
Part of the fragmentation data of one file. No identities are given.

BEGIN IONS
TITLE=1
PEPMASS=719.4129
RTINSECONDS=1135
118.0481 678
122.0920 427
124.1076 870
138.0827 455
145.0864 297
176.0310 534
180.0802 272
184.1178 521
211.0825 476
212.1044 389
279.1813 435
307.2078 372
335.1663 392
351.1990 999
352.2170 445
358.7075 303
365.2159 841
366.2144 847
384.1816 280
434.2152 338
437.1389 399
516.3211 304
587.3333 300
601.3479 456
616.3525 473
651.3585 490
683.3867 440
700.3725 431
END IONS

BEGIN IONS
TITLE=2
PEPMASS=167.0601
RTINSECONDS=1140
167.0601 999
END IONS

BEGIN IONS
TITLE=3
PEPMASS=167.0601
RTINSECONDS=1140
108.0780 60
113.0393 67
140.0484 999
142.0576 112
167.0595 320
END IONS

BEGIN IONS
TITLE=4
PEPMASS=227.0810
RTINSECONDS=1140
227.0811 999
END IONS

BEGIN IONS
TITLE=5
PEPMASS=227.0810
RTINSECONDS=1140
140.0480 200
166.0437 42
167.0609 999
168.0602 175
170.9904 36
185.0724 26
195.0561 132
195.1876 21
196.0576 30
227.0831 75
END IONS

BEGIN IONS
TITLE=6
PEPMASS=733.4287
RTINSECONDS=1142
733.4296 999
END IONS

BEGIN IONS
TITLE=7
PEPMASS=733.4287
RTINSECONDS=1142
124.1080 585
136.1148 247
142.0608 220
154.1205 241
202.0783 237
207.0651 345
237.1204 226
254.1227 200
267.1440 203
282.1305 225
306.2065 419
309.1901 406
365.2191 999
366.2257 277
381.2343 260
382.1402 259
470.2131 176
473.7533 264
476.2526 184
530.8552 188
559.2208 216
587.3201 199
615.3850 248
649.3353 344
681.3979 197
701.4188 184
715.4045 247
733.4363 551
END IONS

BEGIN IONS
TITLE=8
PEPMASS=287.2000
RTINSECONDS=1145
287.2002 999
END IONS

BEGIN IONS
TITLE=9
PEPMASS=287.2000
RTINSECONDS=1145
107.0892 337
110.0885 230
122.0905 221
128.0620 252
136.0136 285
136.1105 292
142.0627 390
144.0785 999
154.1131 362
156.0757 338
172.1088 702
181.0819 226
182.0947 560
185.1160 769
199.1255 147
208.1066 355
212.1276 203
218.1285 310
237.1362 159
258.1557 225
259.1741 644
260.1296 306
262.1407 486
264.1716 646
272.1317 601
272.1837 186
273.1932 529
280.1908 203
END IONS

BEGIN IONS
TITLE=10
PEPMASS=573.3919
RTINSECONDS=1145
573.3920 999
END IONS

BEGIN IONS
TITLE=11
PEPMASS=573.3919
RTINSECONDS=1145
122.0977 999
124.1118 370
136.1120 827
144.0780 321
158.0892 437
184.1086 229
186.0940 183
196.0976 219
200.1385 173
207.1101 301
223.1295 252
224.1302 196
237.1272 238
249.1008 145
251.1586 154
266.1677 264
276.1093 182
276.9396 206
307.2130 589
320.2148 164
321.2460 386
330.1180 211
335.1653 148
386.6740 205
430.3136 294
454.3137 154
456.2262 168
519.2552 144
END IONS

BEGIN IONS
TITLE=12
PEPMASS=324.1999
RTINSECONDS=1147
324.1996 999
END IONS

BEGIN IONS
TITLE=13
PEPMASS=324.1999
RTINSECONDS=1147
107.0892 95
108.0801 80
109.0885 649
123.0582 80
124.1109 999
126.1178 120
130.0636 85
136.1111 114
143.0716 94
144.0831 255
156.0796 111
158.0921 404
168.0784 73
184.1063 119
196.1093 85
209.1173 170
210.1207 154
224.1297 104
228.0985 241
230.1336 77
241.1068 78
242.1297 128
243.1446 114
253.1655 111
254.1447 114
258.1568 75
260.1378 92
302.1800 98
END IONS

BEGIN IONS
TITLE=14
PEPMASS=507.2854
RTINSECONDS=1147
507.2856 999
END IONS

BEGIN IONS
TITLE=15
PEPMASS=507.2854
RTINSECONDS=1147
136.1126 224
144.0829 404
146.0874 205
156.0850 749
158.0932 470
159.0975 169
160.0695 318
169.0731 388
197.1100 611
198.1094 340
205.0797 437
209.1114 356
220.1010 183
224.1060 999
236.1328 382
241.1137 185
241.1468 245
251.1595 195
263.1514 428
287.1108 284
303.1582 343
313.1938 456
324.1219 235
328.1266 355
345.3933 173
353.2288 254
377.2153 459
386.9468 222
END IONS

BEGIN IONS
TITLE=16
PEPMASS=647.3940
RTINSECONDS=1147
647.3945 999
END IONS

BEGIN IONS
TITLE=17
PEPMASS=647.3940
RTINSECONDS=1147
107.0829 186
122.0909 195
124.1102 999
129.0693 250
130.0686 142
144.0775 156
148.1117 256
157.0791 174
158.0879 246
159.1008 204
161.0659 165
167.0770 146
185.1257 183
224.1311 184
235.1225 153
236.1712 160
249.1319 217
269.1632 179
277.1759 146
349.2140 148
357.2175 251
365.2150 405
407.2255 157
440.2610 368
441.2703 214
473.3086 148
509.2612 186
601.3331 148
END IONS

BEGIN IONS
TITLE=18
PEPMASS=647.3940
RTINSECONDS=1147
109.0839 152
114.0903 369
119.0814 71
124.1139 999
150.1204 89
158.0568 94
160.0730 170
169.0690 161
171.0835 82
185.0975 94
243.1535 73
246.0654 67
253.1691 85
256.1429 70
273.1456 116
276.1401 142
311.1856 72
379.2316 60
407.1868 258
440.2635 133
472.2953 79
519.2466 60
560.3300 66
582.3447 138
600.3542 110
615.3272 142
619.6723 92
629.3090 111
END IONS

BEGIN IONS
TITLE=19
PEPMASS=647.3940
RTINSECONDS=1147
110.1006 347
124.1085 663
135.1035 485
136.1089 999
207.0988 396
209.0809 504
211.0973 389
221.1013 416
235.1225 623
237.1511 718
264.1548 494
277.1592 433
333.1711 452
349.1944 390
358.2253 359
365.2241 842
440.2579 457
443.2436 331
457.2896 644
472.2959 396
473.2939 539
510.3023 442
511.7386 308
600.3293 867
601.3544 470
602.3696 383
611.3837 386
619.3531 486
END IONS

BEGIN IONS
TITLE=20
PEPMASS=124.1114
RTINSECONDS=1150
124.1112 999
END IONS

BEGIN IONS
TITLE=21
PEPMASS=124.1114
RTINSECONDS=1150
100.7938 45
108.0797 659
109.0848 171
124.1100 999
END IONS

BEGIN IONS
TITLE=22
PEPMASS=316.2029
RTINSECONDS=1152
316.2034 999
END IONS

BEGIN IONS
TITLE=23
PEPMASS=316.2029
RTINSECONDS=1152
124.1110 323
131.0735 183
143.0760 100
144.0775 362
147.1019 85
155.0694 97
158.0952 322
172.1086 99
181.0864 199
182.1010 101
183.1143 999
184.1188 127
186.0761 95
196.1208 348
202.1194 127
208.1106 138
209.1228 320
210.1376 205
211.1353 107
220.1101 94
224.1267 170
230.1535 173
232.1165 88
248.0889 92
250.1550 122
253.1748 90
301.6801 160
316.1987 246
END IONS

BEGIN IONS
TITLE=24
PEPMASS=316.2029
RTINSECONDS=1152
108.0814 176
108.8439 275
120.0511 299
122.0912 246
132.0796 330
144.0790 317
145.1035 249
158.0933 400
160.0989 311
169.0775 469
181.0794 288
184.0995 359
192.0745 277
196.1021 247
206.0873 211
207.1190 999
209.1187 359
224.1268 288
227.1617 434
233.0826 605
239.1532 305
240.1566 217
264.1657 176
278.1783 520
279.1785 500
280.1458 476
298.1567 484
316.2065 363
END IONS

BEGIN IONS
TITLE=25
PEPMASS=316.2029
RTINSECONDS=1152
125.1099 228
130.0685 233
144.0780 999
147.0892 389
155.0704 252
158.0878 614
182.0994 472
183.1134 196
184.1089 635
194.0919 392
197.1277 426
209.1184 476
211.1275 674
216.1286 469
219.0854 331
222.1265 205
223.1366 416
230.1368 260
233.1098 284
236.1275 221
238.1590 836
246.1308 886
249.1056 598
251.1514 595
261.1309 497
263.1507 317
290.1900 781
304.1810 313
END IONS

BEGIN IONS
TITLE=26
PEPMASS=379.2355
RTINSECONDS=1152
379.2361 999
END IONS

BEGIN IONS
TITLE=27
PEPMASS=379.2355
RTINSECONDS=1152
109.1002 212
124.1078 518
140.0643 488
158.0946 117
172.1075 197
180.0728 144
183.2158 76
184.1102 321
197.1122 174
209.0754 82
220.7521 87
221.1124 92
222.1250 557
237.1299 263
238.1386 133
239.1474 161
242.1258 138
248.0943 137
250.1489 113
263.1542 270
265.1648 306
266.1707 179
291.1852 89
294.2062 86
319.1636 126
322.1770 168
349.4107 88
379.2315 999
END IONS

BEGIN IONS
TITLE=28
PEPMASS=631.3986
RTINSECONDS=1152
631.3989 999
END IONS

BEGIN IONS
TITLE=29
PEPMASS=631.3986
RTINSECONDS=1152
112.1112 151
122.0956 182
124.1093 362
136.1097 689
138.1256 195
144.0788 999
145.0792 167
158.0963 388
170.0936 166
181.0832 240
224.1315 244
234.1246 178
236.1313 178
237.1407 244
238.1407 312
249.1336 159
253.1669 408
279.1844 437
335.1627 255
363.2017 314
365.2202 745
366.2204 250
379.2350 340
456.2920 224
460.2862 219
487.3220 203
488.3173 360
631.3928 568
END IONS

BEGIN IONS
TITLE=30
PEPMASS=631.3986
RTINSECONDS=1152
124.1116 397
136.1103 843
137.1109 454
144.0786 614
158.0955 490
171.0847 246
208.1141 292
222.1256 398
236.1377 365
237.1372 552
250.1485 311
253.1638 250
279.1814 782
303.1775 266
345.1844 247
354.2272 271
363.2093 299
365.2205 999
367.2262 313
379.2296 597
428.2752 226
456.2994 419
472.2863 223
488.3329 499
489.3314 412
545.3557 268
629.3879 235
631.3980 839
END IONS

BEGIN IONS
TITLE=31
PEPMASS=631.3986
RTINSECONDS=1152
107.0827 525
124.1088 447
126.0537 546
136.1122 704
137.1129 438
144.0685 999
199.1456 492
221.1217 379
237.0652 644
250.1583 480
251.1107 594
251.1472 567
253.1700 353
263.1433 449
280.1884 832
304.1624 364
338.1830 405
365.2213 611
374.2563 391
376.2137 443
379.2455 586
440.2827 435
488.3153 528
513.2381 473
536.2682 587
544.3552 678
629.3765 541
631.3992 460
END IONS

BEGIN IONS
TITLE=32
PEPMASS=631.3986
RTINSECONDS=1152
102.1216 172
124.1103 710
136.1126 800
138.1234 168
144.0774 371
154.0650 417
169.0646 193
209.1126 383
224.1325 171
245.0914 192
248.1264 206
250.1192 289
273.1248 241
285.1355 238
292.1176 291
294.1532 401
330.1654 254
333.1907 161
365.2205 999
379.2341 324
401.2686 249
440.2282 238
457.2872 155
488.3158 148
500.2864 218
510.1562 211
530.3034 170
602.3434 218
END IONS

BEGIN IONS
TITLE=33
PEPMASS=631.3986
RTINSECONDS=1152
124.1065 737
144.0779 340
150.0910 212
158.0925 278
159.0922 255
172.1065 220
196.1100 482
236.1389 253
237.0880 293
237.1351 404
248.1500 363
253.1674 256
255.1685 213
267.1747 690
292.1935 324
330.1963 262
365.2169 447
366.2184 558
386.2540 308
440.2673 234
444.2479 212
448.2744 262
471.2760 292
488.3241 198
489.3314 191
575.3284 333
600.3735 999
631.3983 571
END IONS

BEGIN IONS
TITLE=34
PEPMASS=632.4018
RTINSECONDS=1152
112.1095 326
124.1080 223
136.1099 815
137.1127 302
143.0719 257
144.0798 687
145.0789 651
158.0954 446
224.1252 221
237.1383 336
239.1562 267
250.1490 319
253.1638 315
277.1634 252
279.1846 307
280.1906 460
331.1742 272
353.2162 216
363.1964 256
364.2015 288
365.2209 786
366.2288 526
380.2392 201
403.2906 256
441.2679 351
488.3137 415
489.3287 365
632.3993 999
END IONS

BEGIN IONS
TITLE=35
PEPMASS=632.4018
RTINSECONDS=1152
117.0653 537
119.0839 300
122.0918 367
124.1077 592
134.0903 508
136.1091 775
144.0792 645
159.1001 479
170.0998 414
185.1153 302
220.1071 421
224.1463 618
236.1382 365
237.1239 831
239.1454 775
250.1575 749
254.1712 389
290.1252 537
333.1805 364
356.3620 438
366.2076 802
380.2454 391
412.0453 316
422.1774 401
426.2637 452
488.3135 317
489.3200 364
632.4058 999
END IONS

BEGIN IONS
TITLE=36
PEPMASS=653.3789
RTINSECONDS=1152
653.3800 999
END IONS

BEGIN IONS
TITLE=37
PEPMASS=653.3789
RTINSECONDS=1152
122.0925 256
135.9630 93
143.0714 119
144.0807 545
148.1082 275
197.0498 94
237.1367 462
240.1718 225
298.1365 200
320.1604 225
329.1301 122
329.3337 129
345.1561 186
348.1512 323
358.1566 203
365.2063 147
373.1863 999
374.1955 269
375.2310 104
397.1801 275
401.0974 126
461.3595 103
478.2679 97
489.2523 150
599.8452 119
609.3892 208
610.2629 197
648.3878 344
END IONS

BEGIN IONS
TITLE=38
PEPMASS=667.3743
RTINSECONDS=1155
667.3737 999
END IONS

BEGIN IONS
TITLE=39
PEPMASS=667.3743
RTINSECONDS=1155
120.0803 150
136.1080 317
158.0935 379
160.1080 191
173.1128 189
187.0950 375
220.0942 425
224.1255 379
230.1043 146
235.1128 180
238.1076 280
279.1859 483
280.1819 188
306.1439 255
321.1808 205
333.1909 266
344.2183 282
353.2252 154
365.2218 864
366.2101 261
367.2954 158
456.2993 226
487.3088 194
489.3300 174
575.5724 247
598.3001 146
631.3857 999
632.4038 246
END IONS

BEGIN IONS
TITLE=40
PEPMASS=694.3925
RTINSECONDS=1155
691.3834 999
692.3850 497
694.3936 839
END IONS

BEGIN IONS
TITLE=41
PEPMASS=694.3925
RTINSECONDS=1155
134.0863 139
137.1248 475
144.0807 429
159.0995 401
167.0660 538
218.0839 130
221.1115 137
224.1305 242
225.1311 249
238.1476 129
271.1307 204
279.1424 223
279.1852 276
335.2093 139
339.1578 314
363.2025 147
365.2166 999
380.2343 219
392.2321 220
455.2891 220
460.3254 159
486.3207 190
487.2934 155
488.3100 183
599.2969 241
631.3975 739
632.4341 248
652.4305 141
END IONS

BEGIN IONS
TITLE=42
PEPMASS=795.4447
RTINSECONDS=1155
795.4454 999
END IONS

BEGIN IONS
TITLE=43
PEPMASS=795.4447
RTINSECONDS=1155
111.0975 128
112.1152 78
122.0979 82
125.1204 190
131.0444 365
132.0495 77
178.0633 140
235.1159 136
249.1331 114
263.1476 320
264.1633 84
278.1146 102
282.1688 69
284.1806 176
297.2446 66
303.1397 69
307.1434 71
309.1967 115
310.2005 662
311.2104 999
312.2149 308
321.1636 95
322.1657 190
323.1674 199
324.1739 136
573.3505 106
633.4296 83
651.3798 84
END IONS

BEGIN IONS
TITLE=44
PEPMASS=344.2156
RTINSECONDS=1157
344.2159 999
END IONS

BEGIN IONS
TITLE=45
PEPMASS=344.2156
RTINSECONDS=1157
106.0654 384
124.1097 999
130.0654 354
132.0831 186
133.0826 235
135.1060 206
138.1271 209
156.0840 477
167.0682 190
169.0916 387
175.0916 216
183.1044 354
192.0784 401
193.0849 216
194.0885 212
206.1021 292
227.0972 384
247.1367 325
252.1242 450
262.1678 248
277.1527 206
278.1815 319
287.1676 296
290.1765 434
296.1251 204
308.1863 282
314.1017 323
324.1166 207
END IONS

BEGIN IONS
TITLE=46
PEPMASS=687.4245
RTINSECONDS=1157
687.4256 999
END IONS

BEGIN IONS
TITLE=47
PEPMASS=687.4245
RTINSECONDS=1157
109.0877 250
110.0973 171
136.1115 162
157.0836 129
173.1058 193
186.1173 126
207.0823 217
262.1552 131
279.1856 159
303.1719 126
306.1742 132
331.1792 186
335.2105 649
336.1970 314
363.2058 126
366.2206 234
367.2310 168
529.2999 154
571.3519 131
599.3692 601
600.3773 428
631.3859 160
636.3868 178
641.4035 219
653.3809 999
654.3820 484
685.4111 601
687.4185 548
END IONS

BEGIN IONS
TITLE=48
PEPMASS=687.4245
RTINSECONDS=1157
103.0505 463
136.1108 258
198.0905 422
222.1288 211
237.1418 905
279.1794 445
284.2167 217
287.1624 228
315.1782 314
333.1898 278
335.2031 424
342.1452 200
345.1943 276
487.2747 263
501.2768 275
506.2701 226
520.2213 341
542.3132 228
569.3347 218
599.3729 219
610.3533 205
615.3583 229
643.2934 314
645.3989 258
653.3698 999
654.3680 218
685.4155 372
687.4210 580
END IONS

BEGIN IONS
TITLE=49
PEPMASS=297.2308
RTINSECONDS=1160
297.2305 999
END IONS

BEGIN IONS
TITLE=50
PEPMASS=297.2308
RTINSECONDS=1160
105.0690 270
117.0892 67
122.0975 66
124.1093 459
143.0717 187
143.9912 36
144.0812 148
147.1013 178
152.1106 36
158.0964 126
172.1104 179
186.1236 204
201.9222 49
202.0689 44
202.0970 65
210.1292 138
213.1071 45
217.0658 140
222.1269 102
226.1606 94
238.1393 64
240.1683 109
252.1832 41
254.2806 38
269.1732 110
279.1483 140
282.3315 84
297.2308 999
END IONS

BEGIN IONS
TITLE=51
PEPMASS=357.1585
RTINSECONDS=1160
357.1577 999
END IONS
